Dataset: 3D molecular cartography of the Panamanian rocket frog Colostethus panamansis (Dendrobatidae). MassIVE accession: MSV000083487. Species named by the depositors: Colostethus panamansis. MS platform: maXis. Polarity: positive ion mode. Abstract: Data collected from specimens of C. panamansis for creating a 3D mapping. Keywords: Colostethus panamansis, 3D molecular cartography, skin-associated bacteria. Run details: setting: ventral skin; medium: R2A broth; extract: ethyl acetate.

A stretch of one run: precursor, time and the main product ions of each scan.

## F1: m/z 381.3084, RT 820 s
337.228:0.37
336.226:1.00
291.169:0.81
279.170:0.23
265.154:0.11
263.141:0.13
236.133:0.11
234.112:0.22
225.156:0.14
207.115:0.11
180.105:0.23
166.085:0.13
126.090:0.24
112.077:0.14

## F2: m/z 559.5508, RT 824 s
557.494:0.65
557.434:1.00
557.373:0.49
557.248:0.50
446.178:0.46
405.278:0.47
304.977:0.79
299.115:0.51
291.200:0.46
235.012:0.57
176.064:0.67
163.115:0.51
117.094:0.65
97.064:0.63

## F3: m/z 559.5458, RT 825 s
557.488:1.00
557.442:0.75
521.026:0.86
502.197:0.85
427.006:0.65
287.026:0.88
255.079:0.74
216.993:0.90
197.074:0.70
181.087:0.62
176.074:0.75
166.116:0.65
128.910:0.77
98.921:0.79

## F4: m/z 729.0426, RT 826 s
727.494:0.59
685.439:0.44
673.128:0.31
592.153:0.30
545.370:0.31
453.168:0.29
441.073:0.39
291.220:0.46
233.174:0.47
192.071:0.30
175.131:1.00
162.052:0.31
117.096:0.31
99.080:0.33

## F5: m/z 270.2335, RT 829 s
230.138:0.06
226.156:0.20
226.099:0.05
225.159:1.00
224.126:0.10
208.148:0.05
207.149:0.21
179.116:0.06
169.102:0.05
168.100:0.36
167.118:0.15
126.086:0.06
112.081:0.04
98.104:0.06

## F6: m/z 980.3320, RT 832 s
503.109:0.40
430.087:0.31
429.089:0.93
415.029:0.33
359.030:0.46
357.070:0.25
356.070:0.24
355.070:0.96
300.063:0.28
299.061:1.00
240.092:0.23
239.093:0.48
225.042:0.33
167.055:0.47

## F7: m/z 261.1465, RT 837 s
259.218:0.75
245.154:0.75
208.113:0.64
204.133:0.68
201.117:0.78
190.095:0.77
177.107:0.64
176.067:1.00
165.095:0.77
164.111:0.80
162.091:1.00
149.097:0.72
137.113:0.70
136.082:0.64

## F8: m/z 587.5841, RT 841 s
585.431:0.52
405.205:0.49
401.303:0.35
371.114:0.36
317.215:0.77
264.851:0.51
261.078:0.37
251.028:1.00
226.954:0.46
216.914:0.36
176.069:0.36
158.963:0.34
151.072:0.36
139.076:0.39

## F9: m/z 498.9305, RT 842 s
461.362:0.06
439.039:0.06
371.191:0.05
363.119:0.06
309.134:0.07
295.086:0.05
226.951:1.00
218.927:0.06
214.994:0.06
167.001:0.05
158.965:0.72
146.002:0.06
139.106:0.05
101.069:0.10

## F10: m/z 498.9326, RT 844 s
452.270:0.08
437.097:0.08
422.985:0.08
371.167:0.16
318.206:0.08
312.915:0.08
288.152:0.08
243.020:0.09
230.993:0.14
226.950:1.00
166.133:0.08
161.015:0.11
158.964:0.85
123.036:0.08

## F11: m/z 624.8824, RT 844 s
623.034:0.14
622.030:1.00
540.006:0.15
477.991:0.04
226.949:0.12
216.924:0.09
158.965:0.07

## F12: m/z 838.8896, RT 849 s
498.899:0.09
430.912:0.34
362.926:0.31
294.938:0.14
226.951:1.00
158.965:0.06

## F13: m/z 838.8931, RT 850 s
566.891:0.06
498.904:0.09
430.915:0.32
362.928:0.39
294.940:0.07
226.951:1.00
158.965:0.08

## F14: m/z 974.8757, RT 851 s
906.817:0.06
838.841:0.08
770.847:0.18
702.862:0.38
634.876:0.40
567.896:0.09
566.889:0.71
499.910:0.06
498.903:0.45
430.912:1.00
362.925:0.54
294.932:0.08
226.951:0.78
158.964:0.06

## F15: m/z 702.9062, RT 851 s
430.913:0.08
362.926:0.15
294.941:0.04
226.952:1.00
158.964:0.22

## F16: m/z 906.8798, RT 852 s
702.862:0.06
566.891:0.09
498.902:0.17
430.914:0.55
362.926:0.56
294.940:0.12
226.951:1.00
158.965:0.10

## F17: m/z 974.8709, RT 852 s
702.868:0.09
634.875:0.11
566.889:0.23
499.914:0.05
498.900:0.26
432.918:0.06
431.918:0.09
430.914:0.82
362.928:0.72
294.940:0.17
227.959:0.04
226.952:1.00
158.963:0.12

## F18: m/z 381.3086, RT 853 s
337.231:0.17
336.227:1.00
292.174:0.15
291.171:0.79
279.170:0.17
263.142:0.09
236.128:0.15
234.112:0.38
225.161:0.17
206.117:0.12
180.101:0.13
178.084:0.09
126.091:0.20
112.076:0.12

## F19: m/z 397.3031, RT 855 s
376.684:0.06
337.233:0.25
336.231:1.00
308.278:0.07
292.176:0.20
291.171:0.73
269.004:0.06
262.041:0.06
236.128:0.19
234.114:0.10
226.165:0.06
206.113:0.07
180.103:0.06
169.091:0.09

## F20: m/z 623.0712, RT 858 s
558.018:0.30
541.008:0.11
540.007:1.00
478.986:0.07
477.989:0.43
475.990:0.20
455.984:0.16
415.974:0.16
413.979:0.15
395.961:0.07
393.972:0.16
351.959:0.06
331.957:0.11
290.930:0.06

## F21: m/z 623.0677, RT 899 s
558.017:0.35
541.012:0.12
540.006:1.00
477.988:0.41
475.993:0.20
457.984:0.09
455.987:0.21
415.975:0.13
413.979:0.19
395.970:0.06
393.971:0.21
351.961:0.09
331.954:0.12
289.945:0.08

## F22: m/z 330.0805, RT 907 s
313.867:0.08
307.919:0.08
285.122:0.07
248.081:0.08
239.077:0.14
214.959:0.18
208.038:0.08
197.103:0.08
157.992:0.07
149.060:0.14
138.059:0.08
137.067:0.12
136.061:1.00
112.052:0.08

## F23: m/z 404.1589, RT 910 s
325.186:0.08
321.101:0.09
311.167:0.08
286.039:0.08
225.033:0.08
208.058:0.10
171.069:0.08
171.038:0.10
138.053:0.09
137.064:0.09
136.060:1.00
128.070:0.09
112.049:0.20
95.014:0.10

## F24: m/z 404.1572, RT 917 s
355.881:0.08
213.013:0.21
201.113:0.06
184.089:0.07
177.005:0.06
164.990:0.10
137.065:0.07
137.002:0.07
136.062:1.00
133.068:0.06
119.035:0.07
113.054:0.08
110.067:0.06
98.981:0.11

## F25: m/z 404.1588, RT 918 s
213.016:0.12
185.100:0.05
164.995:0.10
158.092:0.04
137.066:0.13
136.062:1.00
129.104:0.08
97.028:0.06

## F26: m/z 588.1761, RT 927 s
558.012:0.23
469.915:0.16
436.948:0.10
356.055:0.11
261.090:0.10
227.067:0.17
153.060:0.10
152.060:0.28
148.053:0.15
139.057:0.10
137.067:0.11
136.062:1.00
97.032:0.18
97.014:0.10

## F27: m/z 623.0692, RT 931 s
558.017:0.36
541.008:0.16
540.006:1.00
477.988:0.33
475.991:0.21
457.983:0.06
455.985:0.22
415.974:0.14
413.978:0.15
393.970:0.20
353.957:0.06
351.962:0.08
331.953:0.12
289.941:0.07

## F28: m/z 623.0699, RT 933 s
558.019:0.33
541.007:0.12
540.006:1.00
477.989:0.44
475.994:0.26
457.984:0.07
455.987:0.22
415.972:0.16
413.976:0.16
393.970:0.26
351.959:0.12
331.954:0.13
291.938:0.06
289.942:0.08

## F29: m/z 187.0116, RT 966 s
148.956:0.08
140.994:0.21
122.980:0.14
116.998:0.06
98.984:1.00

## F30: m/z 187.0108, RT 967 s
165.048:0.04
148.959:0.06
140.996:0.18
133.069:0.05
122.985:0.05
118.966:0.04
116.994:0.12
116.972:0.07
100.986:0.04
98.985:1.00

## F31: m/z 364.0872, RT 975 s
295.084:0.05
281.121:0.05
220.087:0.05
219.047:0.05
215.113:0.05
211.078:0.05
210.124:0.05
178.075:0.14
164.995:0.08
153.051:0.11
152.057:1.00
135.030:0.06
130.054:0.05
112.076:0.05

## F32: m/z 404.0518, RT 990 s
334.950:0.08
306.047:0.08
302.916:0.10
270.922:0.08
268.142:0.09
242.958:0.08
211.010:0.08
190.066:0.10
168.065:0.08
164.063:0.08
114.056:0.09
113.055:0.12
112.051:1.00
98.985:0.09

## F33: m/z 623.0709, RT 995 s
558.015:0.31
541.008:0.14
540.005:1.00
477.988:0.38
475.993:0.22
457.982:0.06
455.987:0.21
415.970:0.13
413.977:0.15
393.969:0.21
351.961:0.07
331.954:0.13
289.944:0.06
287.947:0.06

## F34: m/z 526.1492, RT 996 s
377.205:0.08
366.197:0.09
364.069:0.08
314.109:0.79
296.097:0.22
278.094:0.27
260.084:0.15
242.065:0.13
208.982:0.09
194.068:0.28
176.052:0.15
153.057:0.08
152.056:1.00
131.052:0.08

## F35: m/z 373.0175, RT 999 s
303.843:0.07
277.114:0.08
268.961:0.08
193.070:0.08
186.999:0.36
152.056:0.13
149.058:0.08
141.041:0.08
141.019:0.07
140.993:1.00
110.105:0.07
98.984:0.57
98.956:0.11
97.029:0.06

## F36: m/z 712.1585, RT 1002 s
526.125:0.13
425.922:0.09
403.061:0.07
397.152:0.07
348.034:0.07
316.109:0.09
315.116:0.12
314.109:1.00
296.101:0.13
285.897:0.10
234.104:0.07
194.070:0.28
152.059:0.38
130.100:0.08

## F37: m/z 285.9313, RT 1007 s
234.931:0.12
224.923:0.08
216.917:0.17
211.926:0.07
206.932:0.33
205.929:0.21
203.912:0.13
190.927:0.08
188.924:1.00
187.911:0.26
170.916:0.55
152.901:0.15
142.087:0.07
100.050:0.09

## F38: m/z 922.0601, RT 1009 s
881.853:0.21
816.807:0.24
634.898:0.46
622.030:0.23
616.046:0.28
549.098:0.58
548.102:1.00
512.745:0.21
454.895:0.34
336.093:0.28
279.084:0.25
208.978:0.45
182.969:0.22
163.062:0.25

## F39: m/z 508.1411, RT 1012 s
410.944:0.19
401.802:0.08
394.811:0.08
392.932:0.09
297.100:0.08
296.099:1.00
242.064:0.15
202.082:0.08
176.066:0.08
167.053:0.08
152.056:0.33
145.098:0.15
127.086:0.07
112.051:0.09

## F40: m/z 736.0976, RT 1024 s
634.802:0.07
622.023:0.15
548.092:0.06
529.774:0.06
365.066:0.17
364.065:0.92
336.098:0.05
197.095:0.07
174.036:0.08
173.091:0.05
171.041:0.05
153.060:0.19
152.057:1.00
135.033:0.12

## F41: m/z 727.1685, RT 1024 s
622.020:0.11
365.077:0.05
364.073:0.13
292.061:0.04
153.058:0.06
152.057:1.00
116.070:0.05

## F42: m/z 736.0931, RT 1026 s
623.045:0.06
622.036:0.11
365.068:0.09
364.068:0.61
174.113:0.04
153.061:0.11
152.057:1.00

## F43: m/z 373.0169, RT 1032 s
366.862:0.04
320.673:0.05
198.969:0.04
187.000:0.34
159.003:0.05
152.057:0.07
143.007:0.05
140.995:1.00
99.013:0.06
98.984:0.39

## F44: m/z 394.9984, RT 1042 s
348.844:0.07
326.825:0.05
322.960:0.05
304.939:0.12
278.977:0.11
262.934:0.06
252.816:0.05
224.951:0.06
211.142:0.13
210.079:0.05
208.981:1.00
184.047:0.06
152.061:0.08
125.047:0.07

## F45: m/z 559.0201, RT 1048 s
369.753:0.06
347.031:0.05
324.851:0.05
322.030:0.06
225.078:0.06
187.000:1.00
171.110:0.06
168.994:0.06
159.000:0.09
153.041:0.05
142.005:0.07
140.994:0.60
99.002:0.05
98.983:0.29

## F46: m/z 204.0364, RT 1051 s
186.940:0.07
168.921:0.05
146.118:0.07
140.997:0.61
130.151:0.07
124.074:0.06
122.984:0.23
116.992:0.08
98.984:1.00

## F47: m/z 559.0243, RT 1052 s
510.726:0.05
358.069:0.06
347.021:0.05
278.116:0.05
268.884:0.09
264.905:0.05
205.011:0.07
192.148:0.08
189.008:0.07
187.001:1.00
142.001:0.05
140.994:0.63
122.983:0.05
98.983:0.21

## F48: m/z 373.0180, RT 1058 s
330.860:0.06
270.840:0.04
187.001:0.53
159.008:0.05
149.062:0.04
140.994:1.00
122.982:0.05
98.984:0.55

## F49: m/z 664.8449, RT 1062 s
623.024:0.13
622.031:1.00
540.013:0.06
498.846:0.07
480.836:0.13
434.833:0.05
421.912:0.06
410.827:0.12
392.825:0.06
346.819:0.05
325.048:0.07
270.086:0.05
152.048:0.05
113.036:0.06

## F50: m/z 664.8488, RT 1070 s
623.028:0.12
622.033:1.00
558.015:0.09
540.016:0.07
498.845:0.19
480.828:0.16
479.834:0.06
410.831:0.21
408.835:0.06
392.815:0.10
382.834:0.06
227.064:0.07
208.974:0.11
152.054:0.08

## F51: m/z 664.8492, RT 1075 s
623.033:0.07
622.030:1.00
540.006:0.08
482.828:0.06
480.830:0.38
452.853:0.07
435.820:0.08
434.831:0.09
412.826:0.06
410.827:0.09
392.809:0.09
382.831:0.11
364.827:0.10
304.795:0.07

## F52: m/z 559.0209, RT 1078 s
188.002:0.11
186.999:1.00
140.994:0.38
98.983:0.16

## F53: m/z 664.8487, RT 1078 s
623.031:0.09
622.026:1.00
540.012:0.09
498.848:0.16
481.831:0.05
480.837:0.34
462.829:0.09
434.826:0.08
432.830:0.08
410.829:0.15
382.821:0.06
364.818:0.06
348.818:0.05
258.995:0.05

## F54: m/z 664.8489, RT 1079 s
623.032:0.15
622.031:1.00
620.745:0.07
540.014:0.11
482.836:0.11
480.839:0.24
471.033:0.07
452.818:0.07
434.833:0.16
415.973:0.07
410.819:0.10
392.818:0.08
208.983:0.07
187.003:0.08

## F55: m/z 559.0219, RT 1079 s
188.002:0.08
187.001:1.00
168.991:0.08
159.003:0.05
140.996:0.38
98.985:0.18

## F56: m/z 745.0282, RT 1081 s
372.994:0.11
189.003:0.08
188.006:0.05
186.999:1.00
140.994:0.13
98.984:0.05

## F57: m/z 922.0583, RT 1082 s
842.865:0.23
794.233:0.23
677.972:0.24
634.878:0.22
622.024:0.31
548.979:1.00
421.926:0.26
421.826:0.24
410.938:0.42
364.076:0.36
260.936:0.28
224.951:0.21
187.000:0.31
152.054:0.53

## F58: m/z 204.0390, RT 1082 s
187.920:0.10
187.087:0.09
187.010:0.12
184.955:0.09
170.118:0.05
166.953:0.06
144.137:0.07
140.994:0.54
134.097:0.06
122.984:0.07
117.952:0.06
114.054:0.08
99.014:0.07
98.985:1.00

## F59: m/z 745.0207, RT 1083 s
622.031:0.06
404.817:0.05
372.993:0.23
208.986:0.05
188.002:0.09
187.000:1.00
140.995:0.15

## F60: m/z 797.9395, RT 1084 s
611.898:0.07
610.858:0.08
428.922:0.12
427.905:0.10
426.909:0.19
425.907:1.00
356.913:0.21
355.899:0.15
347.021:0.08
337.883:0.18
285.896:0.99
267.883:0.48
250.882:0.08
249.878:0.17

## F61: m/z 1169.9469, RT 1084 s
798.896:0.05
797.898:0.20
613.909:0.08
612.898:0.16
611.900:1.00
611.497:0.05
609.897:0.05
426.926:0.08
426.896:0.05
425.905:0.97
423.909:0.10
372.987:0.05
267.860:0.06
186.997:0.08

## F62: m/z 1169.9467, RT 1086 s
797.886:0.12
613.902:0.09
612.904:0.17
611.898:1.00
609.909:0.07
593.893:0.05
427.896:0.05
426.907:0.10
425.908:0.84
424.915:0.05
423.911:0.05
372.997:0.05
347.026:0.06
285.899:0.07

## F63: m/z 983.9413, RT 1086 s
664.787:0.05
612.880:0.09
611.894:0.14
602.204:0.05
428.900:0.05
427.956:0.05
426.909:0.15
426.861:0.07
425.902:1.00
337.894:0.05
285.889:0.22
267.880:0.10
249.873:0.06
223.045:0.04

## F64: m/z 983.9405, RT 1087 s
613.909:0.04
612.908:0.08
611.899:0.18
610.905:0.04
426.915:0.07
425.908:1.00
423.919:0.07
337.887:0.06
285.900:0.27
267.889:0.12
249.867:0.09
204.034:0.06

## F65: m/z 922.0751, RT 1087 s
773.943:0.36
720.746:0.29
557.255:0.23
549.974:0.23
548.983:0.46
548.827:0.28
459.989:0.28
454.524:0.29
425.908:0.31
364.060:1.00
355.892:0.24
224.962:0.29
159.008:0.24
152.059:0.24

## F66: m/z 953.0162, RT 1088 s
405.034:0.07
396.934:0.05
394.976:0.18
373.990:0.05
210.987:0.09
209.985:0.09
209.023:0.07
208.983:1.00
188.002:0.06
187.001:0.19

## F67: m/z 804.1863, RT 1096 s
620.158:0.08
619.157:0.28
618.154:1.00
616.153:0.05
600.138:0.10
572.144:0.09
547.170:0.05
546.166:0.13
486.147:0.08
462.144:0.14
432.041:0.06
415.049:0.06
414.043:0.11
360.065:0.07

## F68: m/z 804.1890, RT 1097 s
620.153:0.07
619.152:0.32
618.147:1.00
616.156:0.04
600.137:0.11
572.137:0.09
546.161:0.19
486.140:0.04
462.139:0.13
458.149:0.05
432.051:0.09
414.037:0.14
360.067:0.07
342.052:0.06

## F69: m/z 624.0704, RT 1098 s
622.030:1.00
540.007:0.12
477.991:0.05

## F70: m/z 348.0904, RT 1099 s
153.054:0.11
152.057:1.00
136.062:0.10
135.030:0.08

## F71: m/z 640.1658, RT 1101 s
638.140:0.65
526.137:0.62
520.070:0.45
449.107:0.47
439.102:0.55
364.034:1.00
349.040:0.54
337.113:0.47
325.014:0.72
309.014:0.71
304.047:0.62
237.030:0.55
213.084:0.43
150.051:0.50

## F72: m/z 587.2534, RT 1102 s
558.012:0.32
475.986:0.09
401.116:0.18
384.112:0.36
383.103:1.00
365.091:0.13
341.090:0.15
337.106:0.16
311.123:0.17
269.109:0.11
227.100:0.63
182.079:0.12
181.095:0.19
152.061:0.09

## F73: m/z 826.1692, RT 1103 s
659.531:0.06
642.217:0.07
642.131:0.13
641.133:0.51
640.129:1.00
638.146:0.08
568.131:0.06
382.045:0.13
365.036:0.06
364.026:0.08
324.991:0.07
309.002:0.07
208.984:0.06
152.061:0.07

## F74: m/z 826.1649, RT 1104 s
642.133:0.07
641.133:0.30
640.133:1.00
638.128:0.13
622.126:0.05
453.148:0.05
431.102:0.06
382.040:0.08
372.127:0.05
364.032:0.06
322.062:0.05
208.984:0.07
152.058:0.10
134.066:0.06

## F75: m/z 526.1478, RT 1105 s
314.111:0.31
308.165:0.05
296.099:0.07
278.092:0.12
273.062:0.05
248.085:0.07
194.064:0.16
180.069:0.06
176.057:0.14
164.062:0.06
153.053:0.07
152.058:1.00
128.110:0.09
113.034:0.05

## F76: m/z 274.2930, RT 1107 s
257.265:0.57
256.265:1.00
254.245:0.81
247.125:0.47
228.971:0.37
171.072:0.49
159.090:0.45
153.061:0.49
145.092:0.38
142.052:0.78
119.042:0.36
113.051:0.43
106.088:0.88
100.070:0.56

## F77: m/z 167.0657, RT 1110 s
153.020:0.12
152.029:0.18
151.024:1.00
150.052:0.10
147.091:0.10
138.985:0.13
133.013:0.66
121.071:0.14
115.001:0.10
104.055:0.15
103.054:0.13

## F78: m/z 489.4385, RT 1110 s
446.346:0.19
445.349:0.34
444.352:1.00
426.330:0.09
378.139:0.05
255.094:0.04
247.075:0.06
205.100:0.04
201.123:0.12
158.089:0.04
130.051:0.06
121.082:0.05
116.075:0.04
113.074:0.04

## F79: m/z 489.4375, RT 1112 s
447.337:0.08
446.367:0.15
446.341:0.10
445.354:0.24
445.178:0.07
444.349:1.00
426.350:0.18
301.110:0.07
241.103:0.07
205.102:0.10
195.027:0.08
173.066:0.07
160.070:0.09
122.027:0.08

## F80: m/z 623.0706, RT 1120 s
558.015:0.31
541.007:0.13
540.004:1.00
477.989:0.41
475.993:0.26
457.980:0.06
455.987:0.22
415.971:0.13
413.975:0.15
393.971:0.21
353.955:0.06
351.959:0.12
331.955:0.13
289.942:0.09

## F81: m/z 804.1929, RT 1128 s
708.254:0.07
620.151:0.12
619.162:0.19
618.147:1.00
600.139:0.11
573.140:0.06
572.143:0.09
546.165:0.11
462.139:0.17
458.139:0.11
414.033:0.11
361.072:0.07
342.041:0.07
214.039:0.06

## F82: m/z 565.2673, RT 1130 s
547.219:0.12
529.218:0.10
519.222:0.15
315.116:0.17
297.114:0.10
273.101:0.10
255.096:0.36
206.120:0.10
205.118:1.00
166.073:0.09
159.112:0.16
145.097:0.11
142.088:0.19
100.075:0.43

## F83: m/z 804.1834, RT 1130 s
620.150:0.17
619.144:0.27
618.149:1.00
609.190:0.13
572.140:0.22
554.149:0.08
546.157:0.19
432.041:0.08
414.038:0.16
399.126:0.11
342.046:0.16
252.951:0.12
188.078:0.11
183.116:0.08

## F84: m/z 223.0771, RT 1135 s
210.007:0.17
209.014:1.00
207.032:0.41
204.066:0.18
192.985:0.15
192.002:0.30
190.999:0.48
187.051:0.15
170.032:0.15
150.091:0.19
137.968:0.19
133.104:0.15
131.078:0.14
103.054:0.22

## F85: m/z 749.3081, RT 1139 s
747.104:0.50
660.278:0.48
659.270:1.00
603.086:0.47
570.281:0.46
401.159:0.45
400.150:0.51
394.175:0.45
350.936:0.59
314.112:0.46
239.162:0.46
179.123:0.45
173.078:0.48
142.938:0.49

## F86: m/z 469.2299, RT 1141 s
423.191:0.46
401.220:1.00
393.223:0.47
354.077:0.44
296.117:0.46
267.104:0.48
240.108:0.51
194.130:0.62
186.043:0.52
162.128:0.49
158.120:0.49
141.071:0.65
137.072:0.45
132.097:0.44

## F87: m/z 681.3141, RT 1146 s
679.453:0.17
679.377:0.12
636.268:0.15
635.267:0.36
592.281:0.22
591.278:1.00
589.260:0.14
546.278:0.11
437.191:0.19
383.166:0.11
367.147:0.13
351.207:0.15
193.121:0.13
181.082:0.15

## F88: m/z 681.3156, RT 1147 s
679.325:0.37
636.280:0.34
635.277:0.68
592.271:0.50
591.279:1.00
545.277:0.36
325.137:0.30
287.153:0.48
282.202:0.31
229.164:0.31
204.088:0.30
166.948:0.33
135.082:0.30
99.084:0.31

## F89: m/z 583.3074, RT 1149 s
558.021:0.32
537.266:0.24
450.307:0.16
383.102:1.00
361.135:0.14
297.134:0.28
271.086:0.15
251.087:0.14
249.111:0.15
227.088:0.14
221.111:0.14
175.114:0.16
165.055:0.14
115.079:0.26

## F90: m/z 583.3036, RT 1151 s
562.334:0.31
558.016:0.87
450.345:0.30
425.234:0.30
383.107:1.00
239.072:0.30
237.126:0.31
209.114:0.32
181.076:0.54
158.095:0.30
149.078:0.29
142.955:0.35
124.122:0.38
115.074:0.30

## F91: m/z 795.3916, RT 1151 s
785.278:0.29
749.341:0.46
706.351:0.45
705.342:1.00
659.355:0.29
419.221:0.32
400.116:0.37
361.157:0.35
287.140:0.38
279.000:0.36
265.109:0.33
184.079:0.32
162.908:0.28
145.097:0.30
